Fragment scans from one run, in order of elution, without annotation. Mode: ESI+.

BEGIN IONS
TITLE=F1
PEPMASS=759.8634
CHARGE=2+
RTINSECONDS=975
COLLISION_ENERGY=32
405.8772 10
435.9241 10
439.9165 31
453.9293 11
584.8990 9
598.8912 100
599.8903 36
600.8954 10
757.8657 20
920.8442 10
END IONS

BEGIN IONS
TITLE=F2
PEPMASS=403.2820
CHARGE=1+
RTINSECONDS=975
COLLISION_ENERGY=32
94.1298 21
242.9320 22
339.1985 48
357.2100 50
385.3052 25
403.2856 100
END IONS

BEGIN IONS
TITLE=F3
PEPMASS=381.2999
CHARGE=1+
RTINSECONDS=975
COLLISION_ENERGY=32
54.0511 36
86.0964 68
95.0848 63
104.1070 87
184.0733 65
211.0327 84
216.0254 44
264.0321 46
271.2404 53
289.2520 100
END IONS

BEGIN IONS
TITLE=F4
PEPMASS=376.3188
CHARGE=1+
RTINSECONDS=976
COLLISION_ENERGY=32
114.0663 100
215.9178 17
302.7741 20
END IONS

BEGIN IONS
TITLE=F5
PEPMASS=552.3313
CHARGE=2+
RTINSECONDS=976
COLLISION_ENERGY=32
86.0965 27
104.1070 100
184.0734 91
282.0051 22
506.3613 43
507.3658 16
524.3979 29
552.3362 13
580.2919 32
581.2913 15
END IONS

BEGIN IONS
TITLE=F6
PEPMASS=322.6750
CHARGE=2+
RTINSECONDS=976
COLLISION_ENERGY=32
57.0702 25
71.0856 23
85.1012 17
95.0855 22
240.0994 54
256.0248 52
290.6493 18
314.0296 100
315.0302 17
332.0402 18
END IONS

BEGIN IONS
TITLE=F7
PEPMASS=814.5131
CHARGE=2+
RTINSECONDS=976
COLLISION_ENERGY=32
124.9998 7
184.0735 100
506.3607 19
524.3749 69
525.3880 24
580.2910 10
581.2921 11
582.2898 7
1104.6606 14
1105.6470 10
END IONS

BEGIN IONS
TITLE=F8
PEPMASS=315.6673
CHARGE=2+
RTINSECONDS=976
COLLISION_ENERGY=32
86.0965 45
88.0757 26
104.1072 100
106.0863 65
255.9558 61
256.9536 52
258.0205 100
259.0009 44
259.9989 31
274.9888 39
END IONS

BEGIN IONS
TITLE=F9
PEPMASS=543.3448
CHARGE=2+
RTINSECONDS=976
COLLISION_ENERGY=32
86.0964 11
104.1070 100
162.9471 5
184.0735 4
341.3059 5
506.3654 11
513.8084 9
514.3061 4
543.3447 46
982.5768 4
END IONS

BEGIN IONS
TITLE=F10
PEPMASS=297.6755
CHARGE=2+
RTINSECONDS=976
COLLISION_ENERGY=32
104.1070 14
112.9912 10
129.5246 15
148.5323 60
157.5375 40
184.0732 21
186.0308 12
272.6576 18
281.6625 100
282.1642 27
END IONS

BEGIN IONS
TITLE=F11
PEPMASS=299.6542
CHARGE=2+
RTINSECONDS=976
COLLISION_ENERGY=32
57.0703 100
71.0858 76
103.0753 70
141.0916 88
150.5288 48
200.8971 54
211.1347 67
213.9050 48
216.8929 58
283.6611 49
END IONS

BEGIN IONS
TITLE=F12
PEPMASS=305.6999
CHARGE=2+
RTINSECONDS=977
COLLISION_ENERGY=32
57.0702 36
71.0856 34
95.0856 32
149.5489 35
156.5188 30
240.0993 38
256.0031 100
289.6482 66
312.0297 72
330.0401 45
END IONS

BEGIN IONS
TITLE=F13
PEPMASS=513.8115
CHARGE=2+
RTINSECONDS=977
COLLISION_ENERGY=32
86.0965 32
104.1071 62
176.9697 15
184.0734 61
240.0997 29
506.3611 100
507.3650 30
513.8132 15
524.3930 22
580.2911 25
END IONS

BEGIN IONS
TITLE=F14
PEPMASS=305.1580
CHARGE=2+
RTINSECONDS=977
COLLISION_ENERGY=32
71.0856 25
95.0856 25
202.8735 42
218.8676 31
240.0992 26
256.0033 73
289.6487 53
305.1594 100
312.0301 55
330.0406 29
END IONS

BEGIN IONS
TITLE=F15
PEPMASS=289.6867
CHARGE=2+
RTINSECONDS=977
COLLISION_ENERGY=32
57.0701 51
71.0855 46
85.1012 38
88.0757 48
95.0854 49
106.0863 100
256.0022 92
271.2411 48
312.0293 51
330.0383 31
END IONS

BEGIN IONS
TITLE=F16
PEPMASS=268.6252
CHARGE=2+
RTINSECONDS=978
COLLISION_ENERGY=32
57.0704 85
71.0860 60
81.0704 78
95.0856 100
108.9602 73
109.1023 57
185.1349 65
200.8980 59
213.1664 57
222.9567 65
END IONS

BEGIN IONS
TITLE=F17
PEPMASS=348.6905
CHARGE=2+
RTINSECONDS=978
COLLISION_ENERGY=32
86.0965 29
99.0807 43
113.0215 29
258.0193 42
272.9815 100
302.9503 36
316.0275 53
320.9584 37
334.0370 31
506.3604 41
END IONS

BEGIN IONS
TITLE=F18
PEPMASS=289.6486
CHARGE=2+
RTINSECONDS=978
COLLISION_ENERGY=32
57.0704 50
71.0861 27
88.0757 55
95.0857 26
106.0863 100
107.0893 38
121.1020 32
135.1176 26
149.0977 24
271.2329 53
END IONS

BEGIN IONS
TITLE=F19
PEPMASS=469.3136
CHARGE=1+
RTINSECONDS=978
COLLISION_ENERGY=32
86.0969 1
104.1065 1
184.0737 2
230.0615 1
339.2883 1
413.2103 1
451.3027 1
469.3140 100
END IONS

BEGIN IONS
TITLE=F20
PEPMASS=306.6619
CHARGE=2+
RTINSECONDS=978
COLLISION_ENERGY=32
81.0700 75
93.0698 64
95.0857 74
121.1015 97
122.1046 88
208.1425 63
222.1569 100
236.1736 57
270.2293 60
288.2411 90
END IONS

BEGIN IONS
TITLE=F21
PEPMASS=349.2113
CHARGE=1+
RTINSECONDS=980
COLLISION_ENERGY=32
81.0704 1
139.0158 1
200.8791 1
216.8710 1
272.9822 3
284.1114 1
302.9456 1
320.9605 1
349.2081 100
END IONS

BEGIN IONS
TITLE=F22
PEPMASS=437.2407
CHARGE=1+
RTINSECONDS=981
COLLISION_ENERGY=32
80.9479 100
109.1014 7
163.0853 7
181.0973 6
184.0737 5
239.1613 12
319.1926 15
335.1715 6
379.2899 5
419.3201 10
END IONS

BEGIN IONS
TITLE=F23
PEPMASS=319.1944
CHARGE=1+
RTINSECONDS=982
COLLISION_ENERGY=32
56.9651 4
84.9378 2
201.8645 2
202.8733 8
203.8786 2
218.8682 9
219.8717 2
220.8839 12
304.9403 4
319.1943 100
END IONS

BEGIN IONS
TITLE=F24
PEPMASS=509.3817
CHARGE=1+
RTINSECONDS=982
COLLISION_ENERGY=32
86.0969 1
104.1071 11
105.1109 2
124.9995 2
184.0753 3
231.0981 2
339.2503 30
339.3395 2
368.3242 2
509.3847 100
END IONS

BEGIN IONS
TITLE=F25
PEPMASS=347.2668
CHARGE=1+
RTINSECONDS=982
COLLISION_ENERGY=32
317.8083 1
347.2668 100
END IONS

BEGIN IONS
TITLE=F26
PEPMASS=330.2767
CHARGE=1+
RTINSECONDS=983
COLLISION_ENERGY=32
51.9407 15
81.0709 15
86.0965 17
98.9844 100
174.9924 15
198.9016 17
211.9155 16
214.8981 13
267.9734 23
328.1490 23
END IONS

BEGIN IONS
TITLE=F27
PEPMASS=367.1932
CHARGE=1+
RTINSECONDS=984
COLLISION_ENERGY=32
72.9373 3
81.0699 3
95.0855 3
321.2304 2
331.1365 5
333.1498 15
335.1666 100
338.9374 3
353.1772 15
END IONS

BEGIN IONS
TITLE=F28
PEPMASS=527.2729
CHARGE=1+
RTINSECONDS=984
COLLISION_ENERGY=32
80.9479 100
86.0964 4
104.1069 15
104.9925 3
105.1108 4
184.0731 16
185.0778 6
186.0774 5
283.2626 7
469.3144 13
END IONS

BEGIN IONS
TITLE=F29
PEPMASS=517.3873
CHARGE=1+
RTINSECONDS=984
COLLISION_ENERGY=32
81.0697 1
95.0858 1
104.1075 1
127.1242 1
149.0126 1
184.0756 1
302.8316 1
459.2580 1
499.3791 2
517.3870 100
END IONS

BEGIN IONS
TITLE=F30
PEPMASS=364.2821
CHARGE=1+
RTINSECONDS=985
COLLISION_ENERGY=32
196.0648 6
202.8757 25
207.7674 5
218.8686 46
220.8825 17
228.0593 7
318.9216 20
332.1584 6
333.1643 9
336.9318 100
END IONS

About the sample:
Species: Homo sapiens
Instrument: Thermo Q Exactive HF-X Orbitrap
Preparation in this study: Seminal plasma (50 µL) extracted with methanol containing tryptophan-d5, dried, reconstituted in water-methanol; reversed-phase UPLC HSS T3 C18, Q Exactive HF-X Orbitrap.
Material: NIST SRM 1950 blood plasma
Run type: standard
This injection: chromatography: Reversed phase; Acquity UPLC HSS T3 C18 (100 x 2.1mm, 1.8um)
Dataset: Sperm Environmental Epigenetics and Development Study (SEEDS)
